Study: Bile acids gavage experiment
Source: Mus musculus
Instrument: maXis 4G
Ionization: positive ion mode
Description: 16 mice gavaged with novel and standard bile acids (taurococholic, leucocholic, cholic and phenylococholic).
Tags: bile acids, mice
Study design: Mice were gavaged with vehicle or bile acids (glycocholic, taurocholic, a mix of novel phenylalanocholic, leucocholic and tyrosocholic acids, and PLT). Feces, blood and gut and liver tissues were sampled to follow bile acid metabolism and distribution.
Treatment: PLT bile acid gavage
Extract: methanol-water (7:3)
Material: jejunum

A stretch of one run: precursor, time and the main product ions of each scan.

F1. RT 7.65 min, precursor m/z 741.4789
(293.179 0.14)
(311.190 1.00)
(312.195 0.10)
(329.200 0.77)
(330.198 0.06)
(337.203 0.04)
(341.315 0.04)
(351.250 0.05)
(367.214 0.96)
(368.217 0.26)
(369.214 0.05)
(385.225 0.20)
(413.219 0.89)
(413.264 0.22)
(414.224 0.30)
(414.271 0.12)
(506.357 0.05)
(603.427 0.05)

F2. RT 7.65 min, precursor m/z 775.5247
(106.052 0.06)
(115.117 0.05)
(237.218 0.08)
(255.231 0.09)
(311.249 0.07)
(341.301 0.12)
(375.254 0.17)
(425.267 0.30)
(446.294 0.06)
(446.765 0.25)
(447.248 1.00)
(448.254 0.14)
(450.309 0.05)
(477.212 0.05)
(552.226 0.06)
(564.254 0.15)
(565.275 0.07)
(677.476 0.05)

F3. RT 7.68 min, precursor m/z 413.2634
(105.076 0.03)
(107.087 0.02)
(119.090 0.03)
(149.015 0.04)
(175.119 0.02)
(196.179 0.03)
(217.115 0.03)
(243.060 0.03)
(246.926 0.03)
(271.167 0.03)
(293.178 0.12)
(311.187 1.00)
(312.191 0.10)
(329.139 0.05)
(329.199 0.62)
(330.168 0.03)
(330.202 0.10)
(331.183 0.03)

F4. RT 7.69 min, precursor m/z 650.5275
(184.070 0.03)
(320.239 0.02)
(321.239 0.63)
(322.269 1.00)
(323.272 0.17)
(325.200 0.15)
(351.250 0.46)
(352.253 0.10)
(477.225 0.03)

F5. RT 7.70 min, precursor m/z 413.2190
(85.034 0.04)
(113.103 0.04)
(125.024 0.04)
(135.123 0.04)
(149.020 0.05)
(167.020 0.05)
(182.978 0.04)
(190.962 0.04)
(253.106 0.05)
(265.136 0.04)
(293.179 0.13)
(294.182 0.04)
(311.188 1.00)
(312.192 0.15)
(329.199 0.48)
(330.201 0.05)
(332.198 0.04)
(337.207 0.06)

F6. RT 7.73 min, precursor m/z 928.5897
(88.044 0.03)
(106.053 0.15)
(155.012 0.03)
(242.043 0.03)
(260.054 0.08)
(267.269 0.03)
(341.303 1.00)
(342.307 0.27)
(343.313 0.04)
(354.298 0.10)
(421.270 0.38)
(422.271 0.06)
(508.300 0.28)
(509.301 0.06)
(526.310 0.51)
(527.314 0.12)
(528.324 0.03)
(548.297 0.02)

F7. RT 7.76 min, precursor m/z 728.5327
(374.256 0.29)
(374.758 0.13)
(375.258 0.04)
(377.264 1.00)
(378.267 0.13)

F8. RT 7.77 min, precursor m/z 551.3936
(131.003 0.09)
(149.014 0.06)
(167.026 0.09)
(197.120 0.13)
(206.125 0.14)
(207.999 0.08)
(243.143 0.39)
(263.239 0.14)
(337.205 0.32)
(338.213 0.05)
(355.217 0.07)
(374.257 1.00)
(374.757 0.48)
(375.260 0.15)
(375.757 0.05)
(393.228 0.21)
(461.265 0.09)
(548.298 0.08)

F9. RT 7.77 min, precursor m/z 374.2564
(95.090 0.50)
(109.106 0.39)
(121.105 0.23)
(123.120 0.23)
(131.004 0.36)
(133.104 0.24)
(149.015 0.43)
(149.135 0.23)
(163.150 0.23)
(167.025 0.37)
(175.148 0.26)
(223.049 0.22)
(245.226 0.70)
(263.237 0.97)
(264.240 0.28)
(319.194 0.23)
(337.203 1.00)
(337.274 0.62)

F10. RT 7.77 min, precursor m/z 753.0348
(374.258 0.03)
(377.263 0.12)
(378.262 0.02)
(398.256 0.20)
(398.758 0.09)
(399.258 0.03)
(401.264 1.00)
(402.266 0.16)

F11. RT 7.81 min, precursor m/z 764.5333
(184.075 0.27)
(337.268 0.06)
(338.276 0.05)
(386.256 0.34)
(386.754 0.22)
(390.261 0.04)
(398.256 1.00)
(398.759 0.55)
(399.257 0.16)
(401.258 0.04)
(409.207 0.04)
(409.274 0.07)
(410.262 0.06)
(410.756 0.05)
(435.197 0.04)
(575.400 0.06)
(761.584 0.06)
(762.604 0.05)

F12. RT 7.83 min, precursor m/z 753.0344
(377.264 0.29)
(378.267 0.05)
(386.257 0.03)
(398.257 0.03)
(398.758 0.02)
(401.264 1.00)
(402.268 0.14)

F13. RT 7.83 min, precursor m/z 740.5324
(245.226 0.05)
(263.235 0.11)
(337.272 0.05)
(374.258 0.50)
(374.757 0.21)
(375.257 0.06)
(383.240 0.05)
(383.746 0.04)
(384.240 0.05)
(385.241 0.03)
(386.257 1.00)
(386.757 0.56)
(387.260 0.17)
(387.761 0.07)
(411.201 0.07)
(413.200 0.05)
(563.393 0.07)
(563.896 0.08)

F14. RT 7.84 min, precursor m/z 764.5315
(113.003 0.18)
(169.029 0.94)
(184.075 1.00)
(186.077 0.10)
(187.036 0.28)
(263.237 0.12)
(298.278 0.10)
(334.159 0.11)
(335.155 0.13)
(337.269 0.27)
(398.255 0.12)
(408.195 0.21)
(409.271 0.56)
(410.266 0.18)
(411.287 0.12)
(760.597 0.13)
(761.591 0.13)
(762.597 0.15)

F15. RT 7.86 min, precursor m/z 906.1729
(374.256 1.00)
(374.758 0.43)
(375.260 0.12)
(375.759 0.02)
(376.256 0.02)
(551.395 0.97)
(551.896 0.69)
(552.398 0.27)
(552.900 0.08)
(553.394 0.04)

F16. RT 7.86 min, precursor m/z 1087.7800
(165.163 0.02)
(245.226 0.08)
(261.221 0.06)
(263.237 0.20)
(264.241 0.04)
(265.246 0.02)
(337.271 0.05)
(377.264 0.04)
(378.268 0.02)
(397.235 0.04)
(415.247 0.05)
(453.265 0.03)
(471.275 0.03)
(733.504 1.00)
(734.508 0.47)
(735.509 0.15)
(736.515 0.04)

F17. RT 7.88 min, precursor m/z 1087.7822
(109.104 0.04)
(147.119 0.03)
(149.135 0.02)
(175.151 0.02)
(245.225 0.11)
(261.222 0.05)
(263.236 0.23)
(264.242 0.05)
(337.274 0.05)
(377.266 0.06)
(397.242 0.05)
(398.237 0.02)
(453.261 0.02)
(471.273 0.03)
(733.505 1.00)
(734.508 0.57)
(735.511 0.21)
(736.511 0.04)

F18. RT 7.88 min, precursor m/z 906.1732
(374.256 0.93)
(374.758 0.41)
(375.259 0.11)
(376.254 0.02)
(551.395 1.00)
(551.896 0.74)
(552.398 0.27)
(552.901 0.08)
(553.395 0.04)

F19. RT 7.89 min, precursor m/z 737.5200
(184.074 0.09)
(245.226 0.06)
(263.236 0.20)
(337.270 0.10)
(374.255 0.06)
(377.264 0.56)
(378.268 1.00)
(379.272 0.72)
(380.275 0.23)
(383.244 0.06)
(386.257 0.12)
(386.758 0.06)
(409.202 0.09)
(411.202 0.14)
(413.197 0.06)
(734.510 0.06)
(734.567 0.05)
(735.510 0.05)

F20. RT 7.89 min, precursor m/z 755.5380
(184.073 0.05)
(377.264 0.34)
(378.267 0.06)
(401.264 1.00)
(402.267 0.25)
(403.274 0.04)

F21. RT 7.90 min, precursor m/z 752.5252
(135.013 0.05)
(245.222 0.03)
(263.237 0.07)
(313.275 0.02)
(337.274 0.03)
(377.265 0.33)
(378.269 0.06)
(397.237 0.05)
(398.262 0.03)
(401.265 1.00)
(402.267 0.12)
(733.508 0.04)
(734.506 0.02)

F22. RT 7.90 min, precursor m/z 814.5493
(106.055 0.04)
(184.075 0.56)
(263.238 0.06)
(264.241 0.05)
(355.282 0.06)
(377.273 0.06)
(411.196 0.07)
(459.225 0.07)
(459.280 0.04)
(459.770 0.10)
(460.271 0.04)
(461.261 1.00)
(462.264 0.31)
(463.237 0.05)
(564.258 0.14)
(628.544 0.04)
(810.589 0.04)
(812.607 0.06)

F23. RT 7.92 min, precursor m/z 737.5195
(184.076 0.17)
(245.227 0.09)
(263.236 0.20)
(264.241 0.04)
(337.272 0.13)
(377.264 0.71)
(378.269 1.00)
(379.271 0.90)
(380.274 0.29)
(381.276 0.05)
(383.242 0.04)
(386.260 0.07)
(409.197 0.08)
(411.202 0.16)
(412.199 0.09)
(413.199 0.08)
(734.511 0.06)
(734.565 0.05)

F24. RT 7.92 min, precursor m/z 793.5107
(183.043 0.78)
(184.075 0.26)
(201.052 0.10)
(313.271 0.74)
(314.280 0.09)
(319.192 0.10)
(337.202 0.79)
(338.207 0.11)
(355.211 0.07)
(377.263 0.12)
(393.230 1.00)
(394.231 0.23)
(421.267 0.23)
(422.271 0.07)
(437.233 0.06)
(437.292 0.06)
(439.235 0.31)
(440.239 0.18)

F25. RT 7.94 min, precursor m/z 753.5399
(263.237 0.04)
(374.255 0.04)
(374.762 0.02)
(377.264 0.34)
(378.267 0.09)
(397.242 0.03)
(399.265 0.22)
(399.766 0.10)
(400.262 0.03)
(401.264 1.00)
(402.269 0.19)
(421.272 0.02)
(427.279 0.02)
(733.505 0.04)
(734.504 0.04)

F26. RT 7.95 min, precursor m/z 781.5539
(184.074 0.03)
(377.264 0.16)
(378.264 0.03)
(425.264 0.04)
(427.279 1.00)
(428.281 0.29)
(429.286 0.05)

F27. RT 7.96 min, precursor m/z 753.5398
(263.238 0.04)
(313.274 0.02)
(374.253 0.04)
(377.264 0.35)
(378.269 0.08)
(399.268 0.06)
(399.765 0.02)
(401.263 1.00)
(402.264 0.21)
(403.279 0.02)
(733.506 0.04)

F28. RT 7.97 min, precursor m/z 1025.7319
(317.175 0.31)
(318.176 0.05)
(335.188 0.56)
(336.194 0.12)
(337.202 0.14)
(338.206 0.04)
(355.228 0.06)
(393.233 0.53)
(394.235 0.12)
(395.241 0.04)
(397.226 0.05)
(528.312 0.04)
(565.256 0.06)
(623.402 0.05)
(671.454 1.00)
(672.372 0.05)
(672.458 0.50)
(673.457 0.13)

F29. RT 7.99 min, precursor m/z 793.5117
(155.012 0.08)
(183.043 0.67)
(184.074 0.47)
(185.073 0.12)
(313.276 0.31)
(314.270 0.08)
(319.196 0.25)
(337.203 1.00)
(338.209 0.14)
(339.212 0.08)
(355.213 0.19)
(377.260 0.14)
(393.230 0.98)
(394.234 0.18)
(421.267 0.12)
(437.197 0.09)
(439.234 0.36)
(440.229 0.09)

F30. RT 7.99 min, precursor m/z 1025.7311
(104.108 0.06)
(216.923 0.04)
(317.175 0.16)
(319.191 0.06)
(321.176 0.06)
(335.184 0.23)
(336.193 0.10)
(337.201 0.16)
(355.216 0.12)
(358.210 0.06)
(393.234 0.31)
(394.227 0.08)
(548.309 0.04)
(655.447 0.04)
(671.454 1.00)
(672.395 0.06)
(672.461 0.42)
(673.458 0.07)

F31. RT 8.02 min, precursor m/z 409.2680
(87.030 0.05)
(91.058 0.09)
(95.087 0.05)
(97.105 0.05)
(104.057 0.37)
(109.110 0.05)
(113.004 1.00)
(131.091 0.06)
(133.035 0.34)
(150.060 0.24)
(169.026 0.36)
(175.003 0.05)
(179.054 0.05)
(203.025 0.05)
(263.232 0.04)
(303.177 0.08)
(331.122 0.04)
(364.284 0.17)

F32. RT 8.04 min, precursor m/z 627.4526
(113.103 0.07)
(161.135 0.05)
(175.147 0.05)
(194.083 0.06)
(197.138 0.06)
(232.139 0.07)
(253.099 0.05)
(273.178 1.00)
(274.181 0.30)
(295.196 0.05)
(317.183 0.06)
(335.185 0.06)
(337.196 0.07)
(341.193 0.08)
(341.307 0.07)
(361.200 0.07)
(377.268 0.35)
(399.238 0.10)

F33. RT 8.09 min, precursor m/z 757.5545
(184.070 0.14)
(377.254 0.48)
(378.261 0.11)
(401.254 0.08)
(402.275 0.03)
(403.269 1.00)
(404.274 0.26)
(405.274 0.05)

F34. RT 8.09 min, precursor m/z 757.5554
(184.074 0.13)
(377.263 0.49)
(378.266 0.12)
(401.262 0.06)
(403.279 1.00)
(404.282 0.28)
(405.284 0.04)

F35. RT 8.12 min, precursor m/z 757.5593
(184.074 0.19)
(377.264 0.50)
(378.268 0.12)
(401.264 0.11)
(402.272 0.03)
(403.279 1.00)
(404.284 0.23)
(405.287 0.04)

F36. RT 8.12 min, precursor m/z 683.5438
(331.220 0.03)
(351.249 0.13)
(352.251 0.05)
(353.265 1.00)
(354.269 0.17)
(355.259 0.03)
(377.280 0.03)

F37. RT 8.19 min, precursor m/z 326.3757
(91.060 0.07)
(105.075 0.11)
(107.088 0.04)
(117.074 0.05)
(119.089 0.10)
(131.089 0.11)
(133.103 0.10)
(143.088 0.05)
(145.105 0.15)
(147.119 0.08)
(159.119 0.07)
(173.134 0.07)
(184.208 0.09)
(185.135 0.05)
(186.223 0.79)
(187.151 0.05)
(187.225 0.12)
(326.377 1.00)

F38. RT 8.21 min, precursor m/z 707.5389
(353.264 0.12)
(354.266 0.02)
(373.210 0.02)
(374.215 0.02)
(377.264 1.00)
(378.268 0.23)
(379.275 0.05)

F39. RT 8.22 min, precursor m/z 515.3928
(109.106 0.12)
(112.034 0.06)
(131.006 0.10)
(223.049 0.19)
(231.142 0.26)
(313.205 0.16)
(313.277 0.14)
(331.214 0.39)
(332.219 0.06)
(341.305 0.16)
(350.257 1.00)
(350.759 0.31)
(351.261 0.09)
(351.761 0.07)
(387.241 0.42)
(388.245 0.13)
(405.250 0.22)
(406.249 0.06)

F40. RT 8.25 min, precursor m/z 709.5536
(353.271 1.00)
(354.276 0.21)
(355.278 0.03)
(377.272 0.19)
(378.273 0.05)
(379.288 0.79)
(380.292 0.18)
(381.293 0.02)

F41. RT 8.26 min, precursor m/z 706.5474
(349.211 0.04)
(353.264 1.00)
(354.268 0.12)
(377.264 0.17)
(378.268 0.04)
(379.280 0.85)
(380.283 0.10)

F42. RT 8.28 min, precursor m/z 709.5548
(353.264 1.00)
(354.267 0.21)
(355.271 0.02)
(377.264 0.11)
(378.267 0.03)
(379.279 0.79)
(380.282 0.19)
(381.285 0.02)

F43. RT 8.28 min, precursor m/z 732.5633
(377.263 0.26)
(378.268 0.05)
(379.279 1.00)
(380.282 0.13)

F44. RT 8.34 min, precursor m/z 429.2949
(85.033 1.00)
(85.105 0.06)
(95.088 0.10)
(103.058 0.16)
(113.136 0.05)
(120.083 0.86)
(121.088 0.15)
(144.104 0.18)
(149.060 0.06)
(149.101 0.05)
(163.158 0.05)
(166.090 0.27)
(193.011 0.06)
(247.097 0.05)
(311.290 0.14)
(356.252 0.05)
(369.287 0.12)
(429.296 0.24)

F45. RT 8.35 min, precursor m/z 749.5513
(95.090 0.05)
(133.091 0.05)
(151.064 0.05)
(169.101 0.05)
(184.073 0.47)
(325.217 0.11)
(339.289 0.14)
(379.279 0.50)
(380.287 0.15)
(391.197 0.04)
(391.330 0.04)
(393.262 1.00)
(394.262 0.26)
(395.244 0.08)
(425.269 0.05)
(506.220 0.05)
(577.511 0.04)
(606.555 0.05)

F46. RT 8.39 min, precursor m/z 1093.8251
(247.242 0.04)
(265.253 0.16)
(266.254 0.03)
(339.288 0.08)
(357.297 0.04)
(399.252 0.09)
(400.263 0.03)
(417.264 0.04)
(473.291 0.08)
(474.292 0.03)
(737.537 1.00)
(738.542 0.54)
(739.542 0.16)
(740.549 0.04)

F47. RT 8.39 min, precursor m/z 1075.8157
(265.253 0.53)
(339.286 0.71)
(340.301 0.33)
(361.157 0.18)
(399.255 0.31)
(417.261 0.20)
(455.277 0.20)
(456.277 0.17)
(474.288 0.16)
(529.313 0.22)
(737.536 1.00)
(738.537 0.53)
(739.542 0.28)
(793.563 0.43)
(794.582 0.35)
(811.578 0.45)
(812.575 0.25)
(1075.822 0.53)

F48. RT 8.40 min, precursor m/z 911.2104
(375.267 0.03)
(375.752 0.03)
(376.274 0.90)
(376.774 0.44)
(377.272 0.13)
(396.785 0.02)
(397.283 0.03)
(553.250 0.05)
(553.408 0.05)
(553.913 0.03)
(554.274 0.03)
(554.421 1.00)
(554.920 0.71)
(555.416 0.26)
(555.920 0.07)
(556.410 0.05)

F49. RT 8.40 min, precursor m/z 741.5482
(265.254 0.06)
(339.290 0.02)
(357.302 0.02)
(379.280 0.56)
(380.284 1.00)
(381.286 0.81)
(382.288 0.23)
(383.290 0.03)
(413.218 0.05)
(415.213 0.02)
(738.539 0.06)

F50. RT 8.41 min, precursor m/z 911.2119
(375.264 0.06)
(376.272 0.89)
(376.775 0.39)
(377.267 0.11)
(377.777 0.03)
(475.271 0.03)
(553.256 0.39)
(553.410 0.08)
(553.919 0.03)
(554.254 0.15)
(554.338 0.04)
(554.419 1.00)
(554.920 0.57)
(555.245 0.04)
(555.339 0.03)
(555.419 0.26)
(555.920 0.11)
(909.553 0.04)

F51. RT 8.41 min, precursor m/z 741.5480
(265.251 0.05)
(266.253 0.02)
(357.300 0.04)
(379.279 0.63)
(380.284 1.00)
(381.285 0.85)
(382.288 0.21)
(383.295 0.02)
(413.216 0.04)
(415.212 0.02)
(738.548 0.02)
(739.543 0.02)

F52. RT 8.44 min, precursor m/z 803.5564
(90.984 0.05)
(136.078 0.29)
(165.059 0.15)
(182.082 1.00)
(183.090 0.10)
(184.077 0.26)
(341.309 0.06)
(377.263 0.07)
(379.282 0.85)
(380.291 0.14)
(401.256 0.07)
(402.344 0.04)
(445.281 0.04)
(447.257 0.07)
(448.340 0.31)
(449.344 0.12)
(450.293 0.06)
(450.357 0.04)

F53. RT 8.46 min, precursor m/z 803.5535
(136.078 0.23)
(165.057 0.08)
(169.028 0.10)
(182.085 0.78)
(183.086 0.10)
(184.071 0.49)
(185.081 0.05)
(191.140 0.07)
(339.285 0.05)
(377.261 0.16)
(379.280 1.00)
(380.287 0.29)
(381.279 0.05)
(447.263 0.07)
(448.329 0.12)
(449.329 0.13)
(450.284 0.06)
(801.680 0.05)

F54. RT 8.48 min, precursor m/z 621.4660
(168.011 0.05)
(177.123 0.03)
(179.106 0.04)
(224.071 0.04)
(249.215 0.04)
(265.141 0.04)
(267.122 0.09)
(307.226 0.07)
(308.225 0.07)
(337.233 0.55)
(338.234 0.09)
(435.304 0.03)
(477.991 0.06)
(539.972 0.04)
(540.010 0.13)
(558.025 0.05)
(595.347 0.04)
(621.468 1.00)

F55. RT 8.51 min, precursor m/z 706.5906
(66.026 0.03)
(184.075 0.35)
(197.078 0.05)
(309.126 0.08)
(313.134 0.05)
(325.211 0.04)
(349.214 0.65)
(350.213 0.10)
(350.302 0.54)
(351.137 0.04)
(351.310 0.21)
(352.242 0.05)
(353.265 0.31)
(354.270 0.10)
(377.262 0.15)
(378.269 0.07)
(379.279 1.00)
(380.283 0.20)

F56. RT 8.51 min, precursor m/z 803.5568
(90.983 0.08)
(133.088 0.06)
(136.079 0.05)
(184.075 0.72)
(185.078 0.06)
(185.131 0.05)
(377.272 0.17)
(379.281 1.00)
(380.284 0.17)
(405.296 0.10)
(406.297 0.13)
(407.197 0.05)
(419.272 0.41)
(420.274 0.15)
(421.290 0.09)
(447.241 0.08)
(448.243 0.09)
(449.348 0.05)

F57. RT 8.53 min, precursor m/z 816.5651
(184.074 1.00)
(185.074 0.08)
(325.164 0.02)
(325.220 0.03)
(419.276 0.77)
(420.229 0.02)
(420.279 0.25)
(421.279 0.04)
(461.199 0.02)
(461.253 0.03)
(461.354 0.02)
(462.261 0.02)

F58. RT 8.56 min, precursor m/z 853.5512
(113.063 0.06)
(133.101 0.08)
(137.060 0.05)
(177.117 0.06)
(184.076 0.14)
(191.129 0.06)
(251.124 0.06)
(352.237 0.05)
(381.297 0.05)
(465.242 0.08)
(497.259 1.00)
(497.322 0.06)
(498.258 0.30)
(499.271 0.08)
(500.266 0.05)
(752.423 0.06)
(808.018 0.17)
(850.544 0.05)

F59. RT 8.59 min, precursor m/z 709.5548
(265.256 0.03)
(351.225 0.57)
(352.230 0.11)
(353.159 0.06)
(353.264 0.35)
(354.268 0.12)
(355.281 0.02)
(357.224 0.02)
(367.287 0.04)
(377.270 0.04)
(378.265 0.04)
(379.215 0.02)
(379.280 1.00)
(380.283 0.18)
(381.282 0.03)

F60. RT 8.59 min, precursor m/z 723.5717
(123.045 0.02)
(184.074 0.32)
(325.206 0.02)
(365.153 0.03)
(367.234 0.02)
(367.278 0.35)
(368.283 0.10)
(377.264 0.06)
(379.280 1.00)
(380.281 0.22)
(381.288 0.05)

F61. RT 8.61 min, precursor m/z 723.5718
(133.091 0.04)
(166.087 0.04)
(184.077 0.44)
(207.103 0.03)
(211.082 0.04)
(325.203 0.08)
(345.207 0.05)
(364.281 0.12)
(365.150 0.04)
(365.279 0.05)
(367.281 0.28)
(368.283 0.08)
(369.144 0.04)
(373.076 0.04)
(377.270 0.08)
(379.280 1.00)
(380.292 0.06)
(381.265 0.03)

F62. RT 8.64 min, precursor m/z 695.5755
(339.285 0.92)
(340.288 0.16)
(341.293 0.04)
(377.266 0.09)
(378.267 0.03)
(379.280 1.00)
(380.282 0.22)
(381.284 0.02)

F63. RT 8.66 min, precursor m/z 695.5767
(337.270 0.03)
(339.286 0.63)
(340.288 0.14)
(377.261 0.07)
(379.279 1.00)
(380.285 0.18)
(381.285 0.04)

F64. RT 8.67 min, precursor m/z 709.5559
(137.060 0.04)
(159.131 0.04)
(167.030 0.04)
(184.072 0.05)
(237.177 0.04)
(267.098 0.04)
(339.288 0.07)
(349.209 0.08)
(351.227 0.16)
(352.228 0.04)
(353.112 0.04)
(353.154 0.11)
(353.267 0.36)
(356.315 0.05)
(374.231 0.04)
(377.267 0.07)
(379.281 1.00)
(380.284 0.22)

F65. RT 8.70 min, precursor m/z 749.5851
(164.093 0.04)
(184.075 1.00)
(185.075 0.06)
(307.150 0.04)
(317.152 0.04)
(325.210 0.06)
(351.211 0.05)
(353.142 0.04)
(377.263 0.12)
(379.281 0.65)
(380.282 0.12)
(391.208 0.04)
(393.295 0.90)
(394.257 0.07)
(394.301 0.31)
(395.160 0.04)
(395.302 0.04)
(409.235 0.05)

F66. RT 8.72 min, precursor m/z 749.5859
(184.075 0.05)
(377.265 0.08)
(378.269 0.03)
(379.280 0.90)
(380.283 0.20)
(381.285 0.04)
(393.295 1.00)
(394.299 0.22)
(395.300 0.04)

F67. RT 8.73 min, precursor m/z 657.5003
(301.210 1.00)
(302.214 0.17)
(327.227 0.03)
(379.280 0.13)
(380.283 0.03)
(401.258 0.03)

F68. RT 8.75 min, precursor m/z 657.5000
(301.210 1.00)
(302.213 0.19)
(303.216 0.03)
(327.224 0.04)
(377.249 0.02)
(379.279 0.12)
(401.263 0.03)

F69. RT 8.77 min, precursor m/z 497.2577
(122.073 0.04)
(124.942 0.16)
(125.003 0.07)
(156.966 0.56)
(180.965 0.04)
(181.073 0.04)
(184.073 0.28)
(212.993 0.11)
(237.109 0.06)
(267.121 0.04)
(299.141 0.04)
(329.248 0.06)
(435.233 0.04)
(465.233 0.55)
(466.233 0.04)
(467.234 0.04)
(495.305 0.17)
(497.260 1.00)

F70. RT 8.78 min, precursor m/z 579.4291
(55.920 0.03)
(184.076 0.09)
(203.140 0.03)
(219.096 0.04)
(251.128 0.03)
(270.042 0.06)
(301.210 1.00)
(302.214 0.32)
(305.215 0.03)
(307.108 0.04)
(320.230 0.03)
(323.057 0.03)
(323.202 0.04)
(325.210 0.45)
(326.217 0.08)
(377.235 0.03)
(510.280 0.03)
(519.432 0.03)

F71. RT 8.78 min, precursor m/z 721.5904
(184.074 0.05)
(363.286 0.03)
(365.301 1.00)
(366.305 0.24)
(367.309 0.03)
(377.241 0.13)
(378.244 0.04)
(379.281 0.51)
(380.284 0.09)
(393.295 0.03)

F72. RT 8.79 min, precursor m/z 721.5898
(184.076 0.09)
(363.285 0.04)
(365.301 1.00)
(366.304 0.22)
(367.308 0.02)
(377.243 0.09)
(378.246 0.02)
(379.281 0.46)
(380.283 0.14)
(393.301 0.02)

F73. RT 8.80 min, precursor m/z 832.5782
(146.985 0.69)
(184.076 0.81)
(301.210 0.27)
(474.293 0.13)
(475.278 0.53)
(476.277 0.10)
(497.260 0.33)
(498.260 0.14)
(579.432 0.16)
(629.548 0.11)
(649.514 0.67)
(650.518 0.46)
(651.531 0.23)
(652.540 0.12)
(773.504 0.73)
(774.510 0.27)
(775.524 0.29)
(832.583 1.00)

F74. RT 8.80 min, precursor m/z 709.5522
(301.206 0.05)
(302.214 0.02)
(351.226 0.03)
(353.265 0.47)
(354.270 0.06)
(365.302 0.09)
(366.310 0.03)
(377.240 0.27)
(378.246 0.04)
(379.280 1.00)
(380.284 0.21)
(381.288 0.06)
